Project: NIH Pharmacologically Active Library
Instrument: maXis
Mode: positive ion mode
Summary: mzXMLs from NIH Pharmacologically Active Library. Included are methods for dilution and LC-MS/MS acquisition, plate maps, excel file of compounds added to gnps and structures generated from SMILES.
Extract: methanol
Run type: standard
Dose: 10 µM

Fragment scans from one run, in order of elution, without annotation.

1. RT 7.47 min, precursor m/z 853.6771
143.0155 448
329.2114 85
338.3417 70
339.2847 999
339.3436 89
340.2836 165
341.2927 121
537.3906 505
538.3949 110
539.3928 143

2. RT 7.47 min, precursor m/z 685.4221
169.0673 799
173.0844 890
198.1003 999
199.0286 890
225.1505 926
287.0064 945
347.1400 817
503.8526 872
557.3259 890
561.8271 908

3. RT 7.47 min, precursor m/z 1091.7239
240.9609 246
242.9549 125
409.1456 456
411.1429 177
537.3945 70
577.3351 999
578.3357 376
579.3294 523
580.3369 164
581.3372 66

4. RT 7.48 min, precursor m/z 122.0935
106.0626 413
107.0728 999
107.2335 41
115.2857 41
122.0917 339

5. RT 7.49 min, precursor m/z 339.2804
114.0898 738
123.1076 825
135.1413 767
150.0555 608
179.0818 681
196.1160 796
209.1158 666
212.1402 999
268.1794 695
282.1375 710

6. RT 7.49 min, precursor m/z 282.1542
91.0607 302
107.0891 290
108.0842 401
116.1034 296
121.0579 278
147.0788 302
181.0805 413
183.1081 364
224.1028 321
226.0933 999

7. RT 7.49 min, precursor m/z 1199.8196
336.8812 23
536.8790 21
537.3914 999
538.3929 269
539.3960 124
540.3991 49
685.4330 172
686.4349 54
687.4378 28

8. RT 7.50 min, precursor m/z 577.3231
152.9685 245
186.9500 293
240.9605 999
242.9540 750
324.3489 221
409.1478 779
410.1596 229
411.1407 249
447.3357 225
575.3740 257

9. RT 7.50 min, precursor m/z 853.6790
143.0155 504
145.0117 85
194.8331 81
329.2031 83
339.2123 90
339.2861 999
340.2903 215
537.3936 544
538.3933 140
539.3965 107

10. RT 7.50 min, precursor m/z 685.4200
63.9427 407
167.0441 471
255.2299 352
283.2619 375
341.2977 360
382.4027 432
495.8067 464
537.3934 999
670.5297 367
683.4222 519

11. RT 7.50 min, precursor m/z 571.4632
84.9447 348
143.0148 999
144.0209 361
145.0083 361
146.1004 316
161.1280 528
250.1487 380
362.2492 316
569.4466 432
569.4825 483

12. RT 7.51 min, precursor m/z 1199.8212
537.3929 999
538.3956 330
539.3970 136
540.3804 36
540.3947 37
664.4753 27
685.4321 139
686.4348 96
687.4251 44
1197.7894 22

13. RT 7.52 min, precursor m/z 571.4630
100.8831 277
115.0314 322
135.1228 218
143.0149 999
161.0358 309
166.1655 232
193.1947 213
269.2038 272
298.2001 218
569.4727 322

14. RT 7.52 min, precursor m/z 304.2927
119.0798 213
174.0877 261
202.1281 284
211.1354 155
212.2376 274
246.1832 287
277.8412 151
286.2204 226
288.2390 177
302.2478 999

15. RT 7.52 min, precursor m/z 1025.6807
182.8841 25
329.2128 23
329.2213 28
434.2522 23
511.2862 190
512.2916 57
534.0511 23
537.3920 999
538.3967 286
539.3851 180

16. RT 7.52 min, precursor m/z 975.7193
71.0553 354
108.0904 366
143.0153 720
189.1602 360
425.4323 466
537.3837 751
538.3884 571
957.7101 664
958.7207 999
959.7303 509

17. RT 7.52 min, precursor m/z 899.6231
161.0287 56
173.0944 53
239.1504 57
385.2480 91
407.1281 59
537.3949 999
537.4695 61
538.3981 378
539.3876 125
876.2714 60

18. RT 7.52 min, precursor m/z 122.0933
56.7287 349
69.5035 278
76.2353 341
93.3330 341
106.0641 602
107.0718 999
122.0923 698

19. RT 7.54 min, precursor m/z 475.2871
147.1184 85
251.0471 999
252.0487 188
269.0575 44
307.1087 443
308.1123 106
363.1706 226
364.1741 87
473.3546 46
473.3842 48

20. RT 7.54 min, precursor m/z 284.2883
91.0549 117
102.1022 124
130.1237 144
158.1567 189
171.1047 134
186.1337 122
200.1981 129
210.1237 122
212.1488 147
284.2920 999

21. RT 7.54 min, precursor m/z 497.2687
145.1036 255
163.1517 255
219.2019 230
234.1533 235
318.7951 260
397.8241 240
441.2139 924
442.2016 385
495.3622 684
497.2733 999

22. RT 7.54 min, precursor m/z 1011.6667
95.0852 28
143.0165 33
495.2632 28
497.2787 84
498.2856 37
535.2326 31
537.3925 999
538.3972 310
539.3958 121
540.3948 51

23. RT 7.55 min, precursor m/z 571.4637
115.0150 397
123.1182 324
143.0156 999
147.0883 301
163.1441 301
219.1842 329
347.2359 312
508.3429 318
568.8729 312
569.3795 426

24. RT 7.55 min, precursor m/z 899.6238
161.0829 34
369.2038 34
385.2345 106
386.2180 49
416.1735 39
497.2612 41
537.3917 999
538.3940 347
539.3943 125
540.3867 36

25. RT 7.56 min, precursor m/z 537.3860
163.1516 14
307.1122 19
363.1684 22
369.2043 40
370.2122 13
441.2157 21
495.2598 18
497.2744 71
498.2759 14
537.3928 999

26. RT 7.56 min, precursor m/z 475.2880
95.0871 49
147.1133 56
153.0710 54
251.0457 999
252.0478 316
253.0509 49
307.1083 896
308.1104 209
363.1711 358
364.1731 180

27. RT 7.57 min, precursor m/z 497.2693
125.1365 165
135.1158 133
265.0624 133
281.1953 136
423.2768 131
441.2142 358
442.2111 144
495.2653 238
495.3689 214
497.2751 999

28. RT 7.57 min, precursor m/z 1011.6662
143.0154 41
495.2597 85
496.2270 29
497.2778 100
498.2844 49
499.2755 31
537.3927 999
538.3945 450
539.3975 153
540.3918 29

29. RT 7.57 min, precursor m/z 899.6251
118.0956 57
143.0132 53
202.7747 54
366.9044 65
386.2380 55
401.2256 58
466.2132 55
537.3906 999
538.3948 256
539.3939 205

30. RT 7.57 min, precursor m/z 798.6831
143.0154 999
284.2909 271
285.3067 259
329.2171 307
537.4021 380
543.3649 307
543.8619 320
544.3724 336
749.3616 522
751.3608 380

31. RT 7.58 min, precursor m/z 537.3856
107.0871 15
251.0450 19
363.1718 10
369.2072 31
370.2048 14
441.2168 20
497.2739 81
498.2815 26
535.4735 11
537.3928 999

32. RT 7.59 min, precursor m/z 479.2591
151.8333 188
251.0459 660
252.0474 999
253.0487 275
270.0700 173
307.1158 221
308.1121 439
309.1073 185
363.1725 236
364.1767 291

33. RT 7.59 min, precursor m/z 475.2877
123.1164 41
251.0462 999
252.0514 85
307.1078 493
308.1120 164
309.1137 44
345.1579 101
363.1704 280
364.1761 66
401.2186 45

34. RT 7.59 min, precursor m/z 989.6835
143.0160 384
251.0466 209
307.1088 408
329.2121 203
363.1707 999
364.1751 222
419.2319 530
420.2355 204
479.2672 290
537.3971 565

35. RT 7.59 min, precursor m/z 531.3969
64.8868 183
104.9997 999
106.9976 307
115.0236 240
133.0256 173
143.0168 951
251.0504 596
295.1798 192
307.1104 272
363.1685 416

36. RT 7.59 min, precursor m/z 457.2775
123.8375 269
137.1432 312
195.0713 375
289.1010 802
290.1048 744
345.1601 999
346.1613 351
401.2227 879
402.2332 941
455.4652 288

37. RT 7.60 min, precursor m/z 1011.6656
143.0144 26
329.2086 40
495.2663 28
497.2784 125
498.2847 41
519.2655 27
537.2629 29
537.3926 999
538.3965 380
539.3942 112

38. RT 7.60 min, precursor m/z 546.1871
125.0160 442
126.0195 137
127.0138 94
162.9388 108
164.9329 69
182.9407 76
262.0443 999
263.0477 244
264.0417 416
266.0358 80

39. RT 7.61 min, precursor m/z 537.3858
161.1445 11
251.0465 24
307.1092 15
369.2065 22
377.3289 13
441.2087 12
483.2854 12
497.2751 51
498.2787 14
537.3937 999

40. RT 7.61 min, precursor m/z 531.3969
105.0001 999
115.0199 145
143.0176 923
175.1484 161
245.0968 142
251.0407 400
307.1059 193
363.1733 432
529.3664 188
529.4519 165

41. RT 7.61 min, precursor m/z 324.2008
120.0542 474
134.9455 391
135.0789 474
145.0846 318
166.0630 514
171.7877 318
210.0934 614
212.0831 999
225.1103 324
252.1085 581

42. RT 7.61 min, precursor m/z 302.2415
133.0715 118
175.0957 121
208.1183 146
212.2396 316
230.1532 202
271.2227 132
272.2010 321
286.2161 641
287.2219 330
302.2455 999

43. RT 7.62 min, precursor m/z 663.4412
289.0946 207
345.1602 417
439.1991 257
440.2082 179
495.2664 338
496.2672 331
551.3268 999
552.3269 450
607.3856 566
608.3919 351

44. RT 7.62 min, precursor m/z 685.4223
173.0775 951
178.0446 518
181.0557 542
215.1134 626
226.1490 590
417.2632 782
443.3121 614
519.2544 999
538.4023 614
683.4301 590

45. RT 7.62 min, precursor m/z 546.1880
111.9780 350
125.0130 999
136.1242 377
240.9739 316
262.0428 744
263.0495 699
287.2355 311
331.1485 377
405.1488 389
544.4680 355

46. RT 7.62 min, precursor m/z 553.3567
95.0853 192
151.1450 173
185.0818 250
207.0401 192
245.2308 173
298.3438 208
327.3059 176
550.6238 999
551.3619 195
551.6348 631

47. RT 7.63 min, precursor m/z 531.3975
104.9997 939
106.0035 285
106.9976 266
109.1026 269
115.0232 214
143.0146 999
251.0455 349
252.0505 230
363.1705 274
529.4340 310

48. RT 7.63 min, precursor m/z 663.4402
401.2202 183
439.1959 373
495.2623 433
496.2648 236
551.3253 999
552.3252 466
553.3262 241
607.3917 857
608.3887 356
663.4438 215

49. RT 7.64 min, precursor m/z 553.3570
145.0868 291
163.1491 272
315.1663 399
497.2927 427
509.3799 366
511.3871 277
550.6246 577
551.3559 338
551.4238 478
551.6273 999

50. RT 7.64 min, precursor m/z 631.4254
136.1124 445
144.0792 581
151.0225 563
187.0817 599
205.0869 999
251.0902 899
268.9979 563
272.0326 509
590.4409 554
628.4083 536

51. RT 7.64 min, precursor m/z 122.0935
94.0612 403
106.0634 999
106.9696 353
107.0731 764
122.0968 554

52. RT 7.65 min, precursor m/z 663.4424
289.0947 149
345.1549 156
439.2042 370
495.2684 994
496.2661 258
551.3255 999
552.3319 260
607.3832 365
608.3903 324
663.4411 210

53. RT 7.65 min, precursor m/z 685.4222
185.1140 106
204.9287 92
208.0663 82
342.2209 96
400.1656 101
519.2562 102
537.3928 109
557.0522 87
603.2827 79
685.4320 999

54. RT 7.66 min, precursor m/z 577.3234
111.1178 177
155.1398 180
170.9328 229
222.9451 316
240.9583 999
242.9609 544
409.1434 552
411.1384 402
445.8546 198
574.4417 212

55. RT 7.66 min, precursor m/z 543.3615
162.9346 901
164.9287 999
202.9721 760
219.1664 749
231.2021 608
404.1491 739
405.1519 977
437.1323 869
541.3372 608
541.4096 749

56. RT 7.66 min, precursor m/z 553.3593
133.0678 257
199.1485 244
269.1317 240
282.2275 257
326.3038 339
472.7639 253
497.2696 390
550.6237 999
551.4191 352
551.6190 364

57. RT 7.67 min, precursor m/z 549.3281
124.0567 604
161.0570 944
226.0748 999
298.3473 933
377.1891 768
468.7090 626
490.3234 670
505.3379 736
507.3751 648
547.5132 680

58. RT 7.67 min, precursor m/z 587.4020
99.0481 752
128.9637 600
150.0919 799
159.1243 623
173.0916 694
173.1283 623
519.2554 658
520.2679 717
584.9496 764
585.3990 999

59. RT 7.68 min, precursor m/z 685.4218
109.0943 599
213.1385 710
216.9709 566
246.1728 555
266.1556 566
445.2205 555
497.2744 622
537.3939 855
538.4052 999
629.4166 644

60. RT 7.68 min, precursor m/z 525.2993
95.0836 524
107.0870 615
109.1024 989
229.1531 716
230.1955 575
275.1142 999
360.3762 625
483.3628 656
502.1732 575
523.5831 656
